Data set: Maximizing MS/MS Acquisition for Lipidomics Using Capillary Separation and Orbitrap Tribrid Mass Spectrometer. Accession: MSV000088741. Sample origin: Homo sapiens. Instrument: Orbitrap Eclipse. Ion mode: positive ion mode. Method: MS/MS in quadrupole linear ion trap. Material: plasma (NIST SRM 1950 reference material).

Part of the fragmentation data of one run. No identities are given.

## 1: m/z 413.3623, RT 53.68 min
strong (>30%): 102.0960 70.9190
medium (5-30%): 357.8191 385.6520 59.0120 57.0310 371.7121 111.0060 129.0771 85.0620

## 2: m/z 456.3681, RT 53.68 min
strong (>30%): 74.1051 88.1220 231.1030 356.9760 231.9190 358.4091 396.4750
medium (5-30%): 126.0971 289.3380 420.8031

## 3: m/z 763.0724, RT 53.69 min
strong (>30%): 102.1271
medium (5-30%): 88.0240 103.0520 286.2430 299.1530 296.1001 359.2950 469.1110 621.3870 483.7650

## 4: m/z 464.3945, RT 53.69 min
strong (>30%): 360.9540 431.0551
medium (5-30%): 342.9430 358.8610 72.9030 359.9760 74.0250 91.0720 223.0221 359.2430

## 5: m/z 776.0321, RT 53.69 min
strong (>30%): 510.9220 468.8770 384.7690 579.0261 542.8820 514.7070 715.9811 426.9211 606.0220 441.7550

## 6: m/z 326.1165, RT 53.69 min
strong (>30%): 241.9671
medium (5-30%): 58.9940 89.0561 120.9670 117.1380 283.9880 56.9680 183.1370
weak (<5%): 88.0770 70.9960

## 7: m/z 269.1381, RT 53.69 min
strong (>30%): 98.9810 99.9781 54.9540 57.0190
medium (5-30%): 158.1830 88.0560 71.0680 69.0250 109.1370 197.0460

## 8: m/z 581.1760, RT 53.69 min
strong (>30%): 381.8390 353.8200 412.0291 423.8490 465.8470 507.9140 197.9331
medium (5-30%): 411.0890 549.9041 197.0711

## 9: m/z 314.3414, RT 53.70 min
strong (>30%): 91.0770 225.1281 54.9040 92.0191 149.0251 81.0350
medium (5-30%): 149.9671 98.9970 57.0101 225.9901

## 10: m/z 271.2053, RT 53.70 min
strong (>30%): 142.0750 88.0950 129.9800
medium (5-30%): 57.0050 95.0270 54.9941 71.0190 229.0380 81.0440 99.0011

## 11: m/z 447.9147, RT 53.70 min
strong (>30%): 98.9410 208.9620 362.1960 210.9270 359.9711 320.8191
medium (5-30%): 361.0391 72.9400 148.9200 343.7480

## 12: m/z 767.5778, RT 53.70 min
strong (>30%): 184.1341
medium (5-30%): 549.8620 428.8770 86.0600 680.5570 643.3500 739.0220 552.9380 298.2030 682.2541
